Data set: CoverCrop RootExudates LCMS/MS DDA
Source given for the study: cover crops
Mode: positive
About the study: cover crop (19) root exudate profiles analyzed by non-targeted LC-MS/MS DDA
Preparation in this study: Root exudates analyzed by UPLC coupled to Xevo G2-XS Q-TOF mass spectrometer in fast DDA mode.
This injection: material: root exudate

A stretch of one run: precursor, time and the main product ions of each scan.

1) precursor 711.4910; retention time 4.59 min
│ m/z │ rel_int │
│ 112.115 │ 26 │
│ 132.988 │ 29 │
│ 158.947 │ 28 │
│ 186.087 │ 19 │
│ 213.035 │ 18 │
│ 228.165 │ 18 │
│ 270.114 │ 18 │
│ 355.245 │ 18 │
│ 380.800 │ 18 │
│ 401.106 │ 20 │
│ 454.333 │ 35 │
│ 472.367 │ 27 │
│ 542.667 │ 27 │
│ 568.433 │ 31 │
│ 580.415 │ 31 │
│ 581.400 │ 60 │
│ 600.455 │ 22 │
│ 602.506 │ 20 │
│ 649.234 │ 23 │
│ 667.957 │ 21 │
│ 669.301 │ 20 │
│ 671.157 │ 25 │
│ 689.072 │ 37 │
│ 693.266 │ 18 │
│ 693.493 │ 102 │
│ 694.477 │ 90 │
│ 694.504 │ 24 │
│ 711.500 │ 999 │

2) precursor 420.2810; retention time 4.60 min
│ m/z │ rel_int │
│ 112.113 │ 999 │
│ 140.976 │ 56 │
│ 142.123 │ 251 │
│ 142.130 │ 68 │
│ 154.126 │ 66 │
│ 189.055 │ 85 │
│ 191.084 │ 105 │
│ 197.130 │ 98 │
│ 214.929 │ 64 │
│ 215.056 │ 173 │
│ 225.165 │ 76 │
│ 237.116 │ 64 │
│ 270.184 │ 66 │
│ 275.085 │ 56 │
│ 280.137 │ 66 │
│ 284.208 │ 81 │
│ 295.159 │ 71 │
│ 302.218 │ 95 │
│ 304.199 │ 66 │
│ 305.105 │ 58 │
│ 333.022 │ 71 │
│ 343.163 │ 56 │
│ 384.259 │ 66 │
│ 384.288 │ 64 │
│ 402.256 │ 68 │
│ 402.298 │ 849 │
│ 403.212 │ 217 │
│ 420.283 │ 156 │

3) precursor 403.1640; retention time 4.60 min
│ m/z │ rel_int │
│ 83.095 │ 250 │
│ 112.112 │ 379 │
│ 113.118 │ 379 │
│ 139.080 │ 250 │
│ 149.025 │ 258 │
│ 157.103 │ 258 │
│ 160.017 │ 327 │
│ 172.133 │ 388 │
│ 179.152 │ 241 │
│ 209.162 │ 233 │
│ 210.150 │ 396 │
│ 250.178 │ 448 │
│ 260.714 │ 233 │
│ 261.138 │ 250 │
│ 278.181 │ 439 │
│ 281.225 │ 999 │
│ 288.001 │ 258 │
│ 293.161 │ 293 │
│ 297.078 │ 267 │
│ 309.212 │ 327 │
│ 322.078 │ 414 │
│ 328.098 │ 267 │
│ 341.216 │ 353 │
│ 362.194 │ 379 │
│ 362.213 │ 568 │
│ 385.289 │ 362 │
│ 386.217 │ 396 │
│ 386.252 │ 327 │

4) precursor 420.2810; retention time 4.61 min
│ m/z │ rel_int │
│ 83.087 │ 76 │
│ 112.112 │ 999 │
│ 112.119 │ 178 │
│ 113.111 │ 62 │
│ 160.133 │ 118 │
│ 194.131 │ 68 │
│ 225.155 │ 56 │
│ 225.167 │ 260 │
│ 254.011 │ 86 │
│ 259.037 │ 71 │
│ 261.193 │ 63 │
│ 305.103 │ 80 │
│ 314.123 │ 83 │
│ 320.158 │ 57 │
│ 327.302 │ 68 │
│ 342.824 │ 97 │
│ 348.388 │ 71 │
│ 363.074 │ 132 │
│ 374.222 │ 67 │
│ 377.251 │ 63 │
│ 384.295 │ 133 │
│ 385.281 │ 71 │
│ 402.297 │ 846 │
│ 402.312 │ 493 │
│ 403.177 │ 105 │
│ 403.200 │ 91 │
│ 403.306 │ 263 │
│ 420.286 │ 111 │

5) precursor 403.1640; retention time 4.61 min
│ m/z │ rel_int │
│ 112.107 │ 330 │
│ 112.112 │ 999 │
│ 114.095 │ 315 │
│ 121.037 │ 299 │
│ 143.114 │ 395 │
│ 144.078 │ 363 │
│ 172.139 │ 274 │
│ 193.065 │ 508 │
│ 229.110 │ 218 │
│ 239.119 │ 226 │
│ 239.133 │ 355 │
│ 244.171 │ 339 │
│ 266.192 │ 250 │
│ 284.208 │ 242 │
│ 303.213 │ 250 │
│ 315.867 │ 266 │
│ 320.173 │ 226 │
│ 322.260 │ 307 │
│ 323.682 │ 557 │
│ 326.284 │ 266 │
│ 331.138 │ 258 │
│ 339.078 │ 226 │
│ 361.164 │ 331 │
│ 363.065 │ 371 │
│ 363.220 │ 242 │
│ 373.109 │ 226 │
│ 385.249 │ 242 │
│ 403.164 │ 317 │

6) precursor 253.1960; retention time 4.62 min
│ m/z │ rel_int │
│ 83.088 │ 127 │
│ 100.114 │ 63 │
│ 105.072 │ 51 │
│ 112.114 │ 999 │
│ 113.114 │ 81 │
│ 122.059 │ 30 │
│ 126.060 │ 41 │
│ 142.123 │ 508 │
│ 143.129 │ 45 │
│ 154.119 │ 50 │
│ 154.128 │ 87 │
│ 171.152 │ 47 │
│ 208.139 │ 46 │
│ 236.144 │ 55 │
│ 238.152 │ 37 │

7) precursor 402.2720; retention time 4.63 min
│ m/z │ rel_int │
│ 96.085 │ 217 │
│ 103.040 │ 83 │
│ 112.111 │ 999 │
│ 112.118 │ 168 │
│ 113.115 │ 83 │
│ 142.121 │ 286 │
│ 142.127 │ 227 │
│ 144.067 │ 83 │
│ 158.004 │ 80 │
│ 204.135 │ 80 │
│ 223.045 │ 85 │
│ 225.159 │ 159 │
│ 225.168 │ 186 │
│ 226.175 │ 188 │
│ 243.176 │ 111 │
│ 284.204 │ 334 │
│ 285.219 │ 103 │
│ 295.142 │ 88 │
│ 296.064 │ 90 │
│ 302.174 │ 103 │
│ 331.181 │ 88 │
│ 361.163 │ 77 │
│ 361.207 │ 93 │
│ 366.243 │ 124 │
│ 381.243 │ 108 │
│ 384.259 │ 273 │
│ 384.284 │ 193 │
│ 385.292 │ 134 │

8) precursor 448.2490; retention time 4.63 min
│ m/z │ rel_int │
│ 157.110 │ 618 │
│ 159.083 │ 473 │
│ 170.099 │ 563 │
│ 191.139 │ 999 │
│ 223.061 │ 600 │
│ 239.130 │ 836 │
│ 246.176 │ 436 │
│ 255.163 │ 600 │
│ 261.132 │ 436 │
│ 264.164 │ 454 │
│ 290.204 │ 909 │
│ 298.214 │ 527 │
│ 299.221 │ 436 │
│ 313.204 │ 436 │
│ 315.014 │ 509 │
│ 318.204 │ 436 │
│ 322.244 │ 436 │
│ 323.239 │ 491 │
│ 329.114 │ 636 │
│ 366.218 │ 436 │
│ 367.060 │ 491 │
│ 371.249 │ 454 │
│ 372.156 │ 636 │
│ 380.651 │ 454 │
│ 394.269 │ 509 │
│ 405.193 │ 763 │
│ 413.944 │ 473 │
│ 422.349 │ 672 │

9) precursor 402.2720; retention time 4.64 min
│ m/z │ rel_int │
│ 105.075 │ 97 │
│ 112.114 │ 999 │
│ 142.122 │ 415 │
│ 147.111 │ 76 │
│ 162.129 │ 79 │
│ 163.112 │ 116 │
│ 173.130 │ 79 │
│ 180.104 │ 116 │
│ 182.099 │ 102 │
│ 196.147 │ 100 │
│ 202.911 │ 87 │
│ 211.120 │ 226 │
│ 219.107 │ 79 │
│ 225.163 │ 147 │
│ 243.172 │ 102 │
│ 250.153 │ 87 │
│ 260.134 │ 89 │
│ 268.110 │ 95 │
│ 272.201 │ 87 │
│ 284.203 │ 124 │
│ 288.159 │ 108 │
│ 303.151 │ 92 │
│ 313.190 │ 150 │
│ 314.185 │ 76 │
│ 361.212 │ 108 │
│ 366.287 │ 194 │
│ 384.284 │ 158 │
│ 402.271 │ 132 │

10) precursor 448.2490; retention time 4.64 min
│ m/z │ rel_int │
│ 112.112 │ 514 │
│ 128.089 │ 999 │
│ 154.053 │ 500 │
│ 184.169 │ 343 │
│ 197.069 │ 557 │
│ 199.061 │ 371 │
│ 210.157 │ 442 │
│ 223.060 │ 471 │
│ 229.060 │ 442 │
│ 241.166 │ 357 │
│ 253.156 │ 500 │
│ 256.137 │ 385 │
│ 277.166 │ 500 │
│ 284.120 │ 457 │
│ 287.699 │ 914 │
│ 332.150 │ 928 │
│ 332.213 │ 457 │
│ 343.151 │ 400 │
│ 343.241 │ 428 │
│ 354.200 │ 400 │
│ 367.140 │ 800 │
│ 371.174 │ 485 │
│ 378.163 │ 728 │
│ 402.158 │ 428 │
│ 404.286 │ 671 │
│ 405.270 │ 428 │
│ 407.158 │ 471 │
│ 427.280 │ 485 │

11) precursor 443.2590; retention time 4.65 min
│ m/z │ rel_int │
│ 79.058 │ 90 │
│ 82.038 │ 90 │
│ 89.058 │ 351 │
│ 89.063 │ 382 │
│ 99.085 │ 243 │
│ 122.033 │ 84 │
│ 126.128 │ 109 │
│ 127.071 │ 112 │
│ 133.088 │ 999 │
│ 134.091 │ 93 │
│ 134.097 │ 152 │
│ 143.107 │ 133 │
│ 175.143 │ 121 │
│ 177.111 │ 140 │
│ 195.119 │ 124 │
│ 196.127 │ 118 │
│ 208.139 │ 93 │
│ 215.153 │ 78 │
│ 219.135 │ 177 │
│ 243.154 │ 74 │
│ 257.079 │ 74 │
│ 295.068 │ 143 │
│ 306.175 │ 112 │
│ 316.090 │ 140 │
│ 327.200 │ 99 │
│ 333.157 │ 81 │
│ 373.148 │ 143 │
│ 403.045 │ 158 │

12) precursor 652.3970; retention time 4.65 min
│ m/z │ rel_int │
│ 87.045 │ 41 │
│ 89.061 │ 384 │
│ 131.069 │ 32 │
│ 133.086 │ 999 │
│ 134.092 │ 54 │
│ 135.104 │ 35 │
│ 177.110 │ 204 │
│ 177.121 │ 87 │
│ 219.120 │ 50 │
│ 221.138 │ 47 │
│ 309.199 │ 83 │
│ 353.220 │ 49 │
│ 602.210 │ 34 │
│ 616.735 │ 41 │
│ 635.370 │ 91 │
│ 635.392 │ 103 │
│ 635.420 │ 38 │
│ 636.388 │ 63 │
│ 636.414 │ 45 │
│ 652.390 │ 59 │
